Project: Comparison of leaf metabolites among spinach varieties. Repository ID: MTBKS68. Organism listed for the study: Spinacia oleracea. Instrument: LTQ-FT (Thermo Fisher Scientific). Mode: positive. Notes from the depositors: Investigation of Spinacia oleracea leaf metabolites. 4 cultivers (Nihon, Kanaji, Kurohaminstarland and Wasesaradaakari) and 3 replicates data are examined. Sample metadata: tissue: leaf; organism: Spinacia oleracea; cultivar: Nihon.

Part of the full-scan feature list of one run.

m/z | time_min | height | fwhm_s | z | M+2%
382.029 | 35.19 | 1.1e4 | 40 | - | -
818.912 | 35.19 | 6.7e3 | 26 | - | -
1004.821 | 35.23 | 1.9e4 | 40 | - | -
198.185 | 35.29 | 9.7e3 | 40 | - | -
810.449 | 35.29 | 8.4e3 | 23 | - | -
1005.072 | 35.32 | 7.3e3 | 17 | - | -
742.508 | 35.32 | 4.3e3 | 17 | - | -
377.041 | 35.36 | 4.0e4 | 15 | - | -
551.351 | 35.42 | 9.8e3 | 46 | - | -
189.017 | 35.42 | 5.5e3 | 27 | - | -
810.432 | 35.45 | 9.6e3 | 30 | - | -
760.569 | 35.45 | 7.7e3 | 19 | - | -
610.262 | 35.45 | 5.8e3 | 17 | - | -
914.510 | 35.48 | 2.7e4 | 10 | - | -
1132.735 | 35.48 | 1.3e4 | 66 | 1 | -
143.118 | 35.48 | 9.1e3 | 44 | - | -
266.232 | 35.52 | 3.5e4 | 31 | - | -
810.900 | 35.52 | 1.9e4 | 29 | - | -
469.353 | 35.55 | 4.8e4 | 38 | 1 | -
377.041 | 35.55 | 4.3e4 | 16 | - | -
188.019 | 35.58 | 8.1e3 | 20 | - | -
540.932 | 35.68 | 4.7e3 | 16 | - | -
378.046 | 35.68 | 3.3e3 | 16 | - | -
617.419 | 35.71 | 3.8e4 | 10 | 1 | -
142.097 | 35.71 | 2.5e4 | 18 | - | -
826.421 | 35.75 | 2.0e4 | 24 | 1 | -
415.197 | 35.78 | 8.5e3 | 12 | - | -
570.324 | 35.78 | 8.4e3 | 24 | - | -
1091.814 | 35.81 | 3.3e4 | 16 | - | -
1455.748 | 35.81 | 2.9e4 | 10 | 1 | -
1101.552 | 35.81 | 2.0e4 | 10 | 2 | -
1102.303 | 35.81 | 1.7e4 | 10 | - | -
1461.755 | 35.81 | 1.1e4 | 8 | - | -
188.019 | 35.81 | 8.9e3 | 64 | - | -
391.284 | 35.81 | 5.4e3 | 18 | - | -
823.374 | 35.88 | 3.5e4 | 22 | 1 | -
1456.083 | 35.88 | 3.1e4 | 16 | - | -
1101.803 | 35.88 | 2.6e4 | 14 | - | -
840.401 | 35.88 | 2.0e4 | 16 | 1 | -
378.026 | 35.88 | 1.7e4 | 150 | - | -
843.453 | 35.88 | 9.1e3 | 42 | - | -
812.418 | 35.88 | 8.3e3 | 28 | - | -
1092.503 | 35.88 | 8.1e3 | 14 | - | -
266.232 | 35.92 | 5.2e4 | 32 | - | -
377.041 | 35.92 | 4.7e4 | 20 | - | -
1456.417 | 35.92 | 2.4e4 | 16 | - | -
1495.699 | 35.95 | 1.6e4 | 22 | - | -
380.023 | 35.95 | 6.4e3 | 16 | - | -
659.363 | 35.98 | 5.1e4 | 10 | - | -
358.164 | 35.98 | 2.3e4 | 8 | - | -
610.267 | 35.98 | 6.9e3 | 32 | - | -
249.206 | 36.08 | 3.3e4 | 22 | - | -
376.042 | 36.08 | 2.1e4 | 22 | - | -
609.263 | 36.08 | 2.0e4 | 70 | - | -
609.299 | 36.08 | 8.8e3 | 157 | - | -
381.035 | 36.12 | 1.2e4 | 15 | - | -
280.248 | 36.15 | 3.6e4 | 17 | - | -
379.038 | 36.18 | 3.2e4 | 11 | - | -
782.568 | 36.18 | 1.2e4 | 41 | - | -
760.601 | 36.18 | 9.7e3 | 24 | - | -
304.637 | 36.21 | 4.7e3 | 11 | - | -
266.228 | 36.24 | 1.4e4 | 24 | - | -
818.413 | 36.24 | 6.8e3 | 11 | - | -
280.248 | 36.27 | 3.3e4 | 23 | - | -
294.264 | 36.27 | 1.6e4 | 13 | - | -
540.601 | 36.27 | 8.6e3 | 32 | - | -
143.118 | 36.27 | 8.2e3 | 22 | - | -
418.222 | 36.30 | 4.1e4 | 11 | - | -
762.210 | 36.30 | 3.9e4 | 13 | 1 | 67
995.453 | 36.30 | 3.1e4 | 13 | 1 | -
621.352 | 36.30 | 2.7e4 | 11 | - | -
766.204 | 36.30 | 1.1e4 | 11 | - | -
835.532 | 36.33 | 1.2e4 | 37 | - | -
810.399 | 36.36 | 2.6e4 | 18 | - | -
934.505 | 36.36 | 1.5e4 | 16 | - | -
377.031 | 36.36 | 8.1e3 | 18 | - | -
198.185 | 36.36 | 6.6e3 | 15 | - | -
1120.728 | 36.39 | 9.3e3 | 9 | - | -
143.118 | 36.42 | 1.1e4 | 14 | - | -
551.350 | 36.46 | 1.2e4 | 39 | - | -
811.380 | 36.48 | 1.0e4 | 49 | - | -
394.314 | 36.51 | 1.4e4 | 33 | - | -
504.316 | 36.54 | 4.0e4 | 13 | - | -
861.358 | 36.54 | 3.5e4 | 15 | 1 | -
487.290 | 36.57 | 5.1e4 | 8 | - | -
294.112 | 36.57 | 4.3e4 | 10 | - | -
253.078 | 36.57 | 2.1e4 | 12 | - | -
609.264 | 36.57 | 1.9e4 | 8 | - | -
253.093 | 36.57 | 1.8e4 | 14 | - | -
1495.704 | 36.59 | 3.1e4 | 15 | - | -
223.451 | 36.59 | 1.3e4 | 24 | - | -
126.543 | 36.62 | 3.9e4 | 10 | - | -
142.097 | 36.62 | 3.5e4 | 63 | - | -
776.717 | 36.62 | 2.8e4 | 7 | - | -
761.556 | 36.62 | 1.3e4 | 19 | - | -
1125.679 | 36.65 | 1.2e4 | 35 | - | -
812.419 | 36.68 | 1.3e4 | 14 | - | -
610.210 | 36.68 | 1.3e4 | 12 | - | -
378.042 | 36.76 | 7.4e3 | 49 | - | -
236.184 | 36.79 | 4.1e4 | 49 | - | -
810.433 | 36.79 | 1.3e4 | 13 | - | -
743.541 | 36.81 | 1.2e4 | 35 | - | -
1004.573 | 36.81 | 6.8e3 | 11 | - | -
811.447 | 36.84 | 7.0e3 | 9 | - | -
610.264 | 36.84 | 5.7e3 | 9 | - | -
380.037 | 36.87 | 4.2e3 | 13 | - | -
266.232 | 36.89 | 5.1e4 | 30 | - | -
741.525 | 36.92 | 2.4e4 | 207 | - | -
609.259 | 36.92 | 1.8e4 | 38 | - | -
142.097 | 36.95 | 2.3e4 | 16 | - | -
1004.071 | 36.95 | 1.3e4 | 13 | - | -
249.206 | 37.08 | 1.6e4 | 22 | - | -
380.023 | 37.08 | 4.9e3 | 14 | - | -
236.184 | 37.11 | 3.6e4 | 25 | - | -
382.029 | 37.11 | 1.0e4 | 68 | - | -
394.319 | 37.11 | 9.9e3 | 36 | - | -
1004.322 | 37.11 | 6.2e3 | 16 | - | -
377.041 | 37.14 | 4.0e4 | 20 | - | -
541.281 | 37.14 | 3.1e4 | 49 | - | -
376.029 | 37.17 | 2.2e4 | 309 | - | -
380.293 | 37.17 | 8.3e3 | 21 | - | -
235.182 | 37.20 | 1.7e4 | 14 | - | -
394.327 | 37.20 | 9.2e3 | 16 | - | -
143.118 | 37.20 | 8.9e3 | 12 | - | -
811.918 | 37.23 | 2.5e4 | 77 | - | -
381.035 | 37.23 | 1.5e4 | 37 | - | -
235.165 | 37.23 | 4.2e3 | 33 | - | -
615.403 | 37.26 | 4.7e4 | 16 | 1 | -
377.041 | 37.26 | 4.0e4 | 9 | - | -
551.351 | 37.26 | 1.0e4 | 13 | - | -
188.017 | 37.29 | 6.8e3 | 21 | - | -
540.598 | 37.32 | 7.3e3 | 65 | - | -
469.360 | 37.32 | 4.1e3 | 18 | - | -
609.264 | 37.35 | 1.9e4 | 61 | - | -
254.089 | 37.35 | 1.4e4 | 22 | - | -
761.572 | 37.35 | 8.5e3 | 28 | - | -
760.614 | 37.35 | 7.2e3 | 56 | - | -
142.097 | 37.38 | 2.5e4 | 23 | - | -
249.206 | 37.38 | 2.1e4 | 18 | - | -
189.018 | 37.38 | 8.2e3 | 21 | - | -
469.353 | 37.41 | 4.9e4 | 109 | - | -
304.645 | 37.41 | 4.3e3 | 12 | - | -
476.277 | 37.44 | 4.4e4 | 11 | 1 | -
377.041 | 37.44 | 4.1e4 | 7 | - | -
143.118 | 37.44 | 1.1e4 | 35 | - | -
811.380 | 37.44 | 1.1e4 | 32 | - | -
810.433 | 37.44 | 9.7e3 | 24 | - | -
394.313 | 37.46 | 1.3e4 | 9 | - | -
405.209 | 37.46 | 5.7e3 | 21 | - | -
142.097 | 37.49 | 2.5e4 | 36 | - | -
188.019 | 37.49 | 9.8e3 | 42 | - | -
812.419 | 37.49 | 9.1e3 | 28 | - | -
818.412 | 37.49 | 7.9e3 | 9 | - | -
304.636 | 37.49 | 5.2e3 | 31 | - | -
541.614 | 37.52 | 9.1e3 | 26 | - | -
266.232 | 37.55 | 3.7e4 | 17 | - | -
1140.653 | 37.55 | 1.1e4 | 54 | - | -
553.595 | 37.55 | 9.9e3 | 29 | - | -
570.324 | 37.55 | 9.8e3 | 24 | - | -
740.493 | 37.58 | 5.3e3 | 40 | - | -
376.043 | 37.61 | 1.3e4 | 14 | - | -
761.573 | 37.64 | 7.3e3 | 17 | - | -
553.260 | 37.66 | 1.4e4 | 21 | - | -
1495.698 | 37.66 | 1.1e4 | 8 | - | -
540.620 | 37.66 | 7.5e3 | 17 | - | -
377.041 | 37.69 | 4.8e4 | 14 | - | -
541.614 | 37.69 | 1.2e4 | 14 | - | -
811.401 | 37.69 | 8.8e3 | 13 | - | -
189.018 | 37.69 | 7.6e3 | 14 | - | -
469.353 | 37.72 | 4.5e4 | 24 | - | -
379.038 | 37.72 | 3.2e4 | 18 | - | -
609.262 | 37.72 | 1.8e4 | 40 | - | -
280.248 | 37.72 | 1.4e4 | 44 | - | -
761.605 | 37.75 | 4.9e3 | 14 | - | -
810.954 | 37.75 | 4.7e3 | 14 | - | -
236.184 | 37.78 | 4.1e4 | 60 | - | -
470.356 | 37.78 | 2.5e4 | 83 | - | -
1140.650 | 37.78 | 1.1e4 | 10 | - | -
198.185 | 37.81 | 6.9e3 | 13 | - | -
143.118 | 37.87 | 8.7e3 | 11 | - | -
142.097 | 37.90 | 2.7e4 | 27 | - | -
740.495 | 37.93 | 4.0e3 | 38 | - | -
599.409 | 37.96 | 3.8e4 | 21 | 1 | -
249.206 | 37.96 | 1.4e4 | 33 | - | -
551.351 | 37.96 | 1.1e4 | 5 | - | -
382.028 | 37.96 | 8.3e3 | 12 | - | -
608.267 | 37.99 | 1.1e4 | 34 | - | -
469.353 | 38.02 | 4.4e4 | 11 | - | -
761.573 | 38.02 | 8.6e3 | 48 | - | -
143.118 | 38.05 | 1.2e4 | 19 | - | -
415.197 | 38.05 | 1.0e4 | 35 | - | -
142.098 | 38.05 | 6.5e3 | 16 | - | -
1495.700 | 38.07 | 1.3e4 | 63 | - | -
1103.701 | 38.07 | 9.1e3 | 70 | - | -
188.019 | 38.10 | 1.0e4 | 47 | - | -
378.042 | 38.10 | 8.7e3 | 35 | - | -
415.448 | 38.10 | 8.1e3 | 12 | - | -
696.415 | 38.13 | 1.9e4 | 7 | - | -
679.389 | 38.16 | 1.8e4 | 12 | - | -
540.600 | 38.16 | 8.0e3 | 66 | - | -
304.636 | 38.16 | 5.4e3 | 14 | - | -
266.232 | 38.19 | 3.2e4 | 26 | - | -
609.263 | 38.19 | 1.9e4 | 69 | 1 | -
380.284 | 38.19 | 4.9e3 | 11 | - | -
726.358 | 38.22 | 1.4e4 | 16 | - | -
224.185 | 38.22 | 7.6e3 | 10 | - | -
253.086 | 38.25 | 3.0e4 | 20 | - | -
570.324 | 38.25 | 9.5e3 | 20 | - | -
607.264 | 38.28 | 2.2e4 | 147 | - | -
810.879 | 38.28 | 1.9e4 | 272 | - | -
518.309 | 38.28 | 8.7e3 | 9 | - | -
810.951 | 38.28 | 5.9e3 | 9 | - | -
540.620 | 38.31 | 7.3e3 | 10 | - | -
551.350 | 38.34 | 1.5e4 | 19 | - | -
615.404 | 38.34 | 1.4e4 | 23 | - | -
143.118 | 38.34 | 7.6e3 | 15 | - | -
394.314 | 38.37 | 1.1e4 | 52 | - | -
760.613 | 38.37 | 6.0e3 | 19 | - | -
142.097 | 38.40 | 2.7e4 | 34 | - | -
381.035 | 38.40 | 1.4e4 | 66 | - | -
1125.682 | 38.40 | 1.2e4 | 89 | - | -
509.287 | 38.40 | 1.1e4 | 26 | - | -
266.233 | 38.46 | 1.9e4 | 8 | - | -
394.307 | 38.46 | 1.0e4 | 25 | - | -
253.086 | 38.50 | 2.3e4 | 37 | - | -
810.432 | 38.50 | 1.2e4 | 38 | - | -
379.038 | 38.53 | 3.0e4 | 37 | - | -
236.177 | 38.53 | 5.8e3 | 17 | - | -
469.341 | 38.53 | 5.6e3 | 17 | - | -
1133.739 | 38.56 | 1.1e4 | 61 | - | -
236.180 | 38.56 | 4.2e3 | 30 | - | -
266.232 | 38.60 | 2.9e4 | 10 | - | -
377.041 | 38.63 | 4.0e4 | 20 | - | -
788.606 | 38.63 | 7.0e3 | 14 | - | -
304.637 | 38.63 | 4.9e3 | 12 | - | -
379.038 | 38.66 | 3.0e4 | 16 | - | -
621.270 | 38.66 | 1.4e4 | 60 | - | -
188.019 | 38.69 | 9.0e3 | 26 | - | -
810.448 | 38.69 | 5.0e3 | 37 | - | -
394.318 | 38.73 | 1.1e4 | 25 | - | -
836.535 | 38.73 | 8.5e3 | 27 | - | -
540.934 | 38.73 | 8.2e3 | 44 | - | -
786.565 | 38.73 | 5.8e3 | 43 | - | -
810.399 | 38.76 | 2.2e4 | 68 | - | -
143.118 | 38.76 | 9.0e3 | 20 | - | -
142.097 | 38.86 | 2.3e4 | 12 | - | -
394.334 | 38.86 | 1.1e4 | 12 | - | -
541.614 | 38.86 | 6.1e3 | 26 | - | -
540.600 | 38.96 | 9.1e3 | 119 | - | -
235.183 | 38.99 | 1.4e4 | 13 | - | -
382.028 | 38.99 | 9.4e3 | 19 | - | -
570.325 | 38.99 | 7.4e3 | 15 | - | -
343.266 | 38.99 | 4.7e3 | 15 | - | -
609.264 | 39.02 | 2.0e4 | 56 | - | -
852.559 | 39.02 | 5.6e3 | 15 | - | -
266.232 | 39.05 | 3.3e4 | 39 | - | -
818.914 | 39.05 | 8.9e3 | 9 | - | -
811.436 | 39.05 | 5.9e3 | 23 | - | -
249.206 | 39.11 | 1.5e4 | 11 | - | -
280.248 | 39.11 | 1.0e4 | 61 | - | -
188.019 | 39.11 | 8.8e3 | 17 | - | -
381.035 | 39.14 | 1.5e4 | 81 | - | -
551.853 | 39.14 | 8.0e3 | 17 | - | -
810.949 | 39.14 | 3.9e3 | 17 | - | -
540.621 | 39.17 | 6.0e3 | 49 | - | -
189.018 | 39.21 | 6.8e3 | 23 | - | -
1102.568 | 39.24 | 5.1e4 | 12 | 2 | -
1103.319 | 39.24 | 3.4e4 | 14 | - | -
304.637 | 39.24 | 6.1e3 | 18 | - | -
1102.316 | 39.27 | 2.6e4 | 10 | - | -
818.411 | 39.27 | 7.4e3 | 45 | - | -
327.271 | 39.27 | 6.7e3 | 10 | - | -
377.041 | 39.31 | 4.2e4 | 59 | - | -
1469.753 | 39.31 | 1.3e4 | 14 | 3 | -
380.284 | 39.31 | 6.3e3 | 49 | - | -
324.207 | 39.31 | 4.9e3 | 14 | - | -
609.263 | 39.34 | 2.1e4 | 22 | 1 | -
235.183 | 39.34 | 1.6e4 | 14 | - | -
143.118 | 39.34 | 1.1e4 | 45 | - | -
843.456 | 39.34 | 7.3e3 | 27 | - | -
762.560 | 39.34 | 4.9e3 | 12 | - | -
142.097 | 39.44 | 2.3e4 | 34 | - | -
188.019 | 39.44 | 7.4e3 | 18 | - | -
742.537 | 39.47 | 3.1e4 | 278 | - | -
249.206 | 39.47 | 1.5e4 | 19 | - | -
415.197 | 39.47 | 1.3e4 | 13 | - | -
379.038 | 39.50 | 2.8e4 | 16 | 1 | -
540.620 | 39.50 | 7.1e3 | 12 | - | -
236.180 | 39.50 | 4.9e3 | 15 | - | -
1103.701 | 39.59 | 1.2e4 | 14 | - | -
553.595 | 39.59 | 1.0e4 | 57 | - | -
189.018 | 39.59 | 6.0e3 | 24 | - | -
236.184 | 39.62 | 4.1e4 | 14 | - | -
643.587 | 39.62 | 7.4e3 | 12 | - | -
638.438 | 39.65 | 1.4e4 | 22 | - | -
253.086 | 39.65 | 1.2e4 | 33 | - | -
672.416 | 39.68 | 3.7e4 | 9 | - | -
761.572 | 39.68 | 1.2e4 | 41 | - | -
188.019 | 39.68 | 7.5e3 | 7 | - | -
810.447 | 39.68 | 6.2e3 | 28 | - | -
655.390 | 39.71 | 3.7e4 | 11 | 1 | -
266.232 | 39.71 | 2.6e4 | 23 | - | -
609.263 | 39.71 | 2.1e4 | 22 | - | -
249.206 | 39.71 | 1.5e4 | 17 | - | -
570.826 | 39.71 | 7.4e3 | 15 | - | -
236.183 | 39.74 | 3.3e4 | 8 | - | -
142.097 | 39.74 | 2.2e4 | 13 | - | -
382.029 | 39.74 | 9.5e3 | 39 | - | -
608.268 | 39.74 | 7.7e3 | 22 | - | -
223.455 | 39.74 | 6.7e3 | 15 | - | -
541.281 | 39.80 | 3.0e4 | 86 | - | -
142.097 | 39.80 | 2.0e4 | 7 | - | -
610.268 | 39.80 | 6.2e3 | 33 | - | -
469.346 | 39.80 | 4.3e3 | 30 | - | -
236.184 | 39.83 | 4.0e4 | 19 | - | -
280.248 | 39.83 | 1.0e4 | 66 | - | -
811.381 | 39.83 | 9.3e3 | 62 | - | -
612.207 | 39.90 | 1.2e4 | 57 | - | -
415.197 | 39.90 | 8.7e3 | 23 | - | -
817.513 | 39.90 | 8.0e3 | 52 | - | -
836.536 | 39.90 | 6.5e3 | 17 | - | -
609.263 | 39.93 | 2.1e4 | 21 | - | -
843.454 | 39.93 | 8.7e3 | 21 | - | -
800.579 | 39.93 | 7.7e3 | 21 | - | -
783.572 | 39.93 | 6.7e3 | 13 | - | -
541.281 | 39.96 | 2.8e4 | 77 | - | -
249.206 | 39.96 | 1.4e4 | 61 | - | -
1120.727 | 39.96 | 1.1e4 | 98 | - | -
249.206 | 40.00 | 1.3e4 | 12 | - | -
810.951 | 40.00 | 5.0e3 | 12 | - | -
380.028 | 40.03 | 8.8e3 | 25 | - | -
812.419 | 40.03 | 7.6e3 | 8 | - | -
343.266 | 40.03 | 7.3e3 | 21 | - | -
376.034 | 40.06 | 3.6e4 | 15 | - | -
142.097 | 40.06 | 2.3e4 | 20 | - | -
376.042 | 40.06 | 2.0e4 | 20 | - | -
188.017 | 40.06 | 4.9e3 | 29 | - | -
377.041 | 40.10 | 4.2e4 | 22 | - | -
761.604 | 40.10 | 1.1e4 | 96 | - | -
394.307 | 40.10 | 7.0e3 | 20 | - | -
380.286 | 40.13 | 5.5e3 | 14 | - | -
391.284 | 40.16 | 8.9e3 | 84 | - | -
189.018 | 40.16 | 6.0e3 | 15 | - | -
235.182 | 40.19 | 1.9e4 | 17 | - | -
609.263 | 40.19 | 1.8e4 | 19 | - | -
432.244 | 40.19 | 1.3e4 | 5 | - | -
415.207 | 40.21 | 2.4e4 | 10 | - | -
142.097 | 40.21 | 2.2e4 | 12 | - | -
1495.688 | 40.21 | 1.4e4 | 84 | - | -
520.331 | 40.21 | 1.2e4 | 7 | - | -
790.208 | 40.21 | 9.4e3 | 10 | - | -
649.384 | 40.24 | 4.3e4 | 12 | 1 | -
934.544 | 40.24 | 3.9e4 | 7 | - | -
1124.680 | 40.24 | 3.6e4 | 110 | 1 | -
1174.788 | 40.24 | 3.0e4 | 10 | 1 | -
502.280 | 40.24 | 2.5e4 | 10 | - | -
516.295 | 40.24 | 2.1e4 | 10 | - | -
1017.517 | 40.24 | 1.8e4 | 9 | 2 | -
299.149 | 40.24 | 1.4e4 | 10 | - | -
867.372 | 40.27 | 1.8e4 | 10 | - | -
415.216 | 40.27 | 1.7e4 | 12 | - | -
380.037 | 40.27 | 6.8e3 | 14 | - | -
394.315 | 40.30 | 9.1e3 | 20 | - | -
599.409 | 40.33 | 4.1e4 | 12 | 1 | -
743.541 | 40.33 | 1.4e4 | 54 | - | -
405.209 | 40.33 | 6.1e3 | 18 | - | -
236.184 | 40.36 | 4.2e4 | 41 | - | -
762.559 | 40.39 | 4.7e3 | 23 | - | -
377.041 | 40.45 | 4.2e4 | 17 | - | -
338.341 | 40.45 | 1.1e4 | 29 | - | -
553.260 | 40.45 | 1.0e4 | 59 | - | -
788.607 | 40.45 | 4.9e3 | 17 | - | -
497.310 | 40.48 | 3.0e4 | 11 | - | -
142.097 | 40.48 | 1.8e4 | 13 | - | -
1140.654 | 40.48 | 1.3e4 | 39 | - | -
224.186 | 40.48 | 5.6e3 | 15 | - | -
266.232 | 40.51 | 2.8e4 | 39 | - | -
784.475 | 40.51 | 1.4e4 | 36 | 1 | -
1118.659 | 40.51 | 5.8e3 | 24 | - | -
609.263 | 40.54 | 1.6e4 | 13 | 1 | -
380.287 | 40.61 | 6.3e3 | 14 | - | -
142.097 | 40.64 | 2.3e4 | 25 | - | -
382.029 | 40.64 | 1.1e4 | 29 | - | -
608.266 | 40.64 | 6.4e3 | 10 | - | -
469.341 | 40.64 | 5.7e3 | 18 | - | -
143.118 | 40.68 | 1.1e4 | 35 | - | -
852.559 | 40.68 | 9.0e3 | 31 | - | -
810.448 | 40.68 | 6.1e3 | 49 | - | -
835.532 | 40.71 | 1.5e4 | 214 | - | -
188.019 | 40.71 | 8.5e3 | 20 | - | -
381.035 | 40.74 | 1.2e4 | 18 | - | -
553.594 | 40.74 | 9.4e3 | 26 | - | -
377.041 | 40.81 | 4.2e4 | 16 | - | -
266.232 | 40.81 | 2.8e4 | 15 | - | -
142.097 | 40.81 | 2.0e4 | 10 | - | -
1132.737 | 40.81 | 1.5e4 | 44 | - | -
726.359 | 40.81 | 9.9e3 | 28 | - | -
500.298 | 40.81 | 9.0e3 | 15 | - | -
1139.650 | 40.84 | 1.6e4 | 57 | - | -
380.037 | 40.84 | 6.5e3 | 24 | - | -
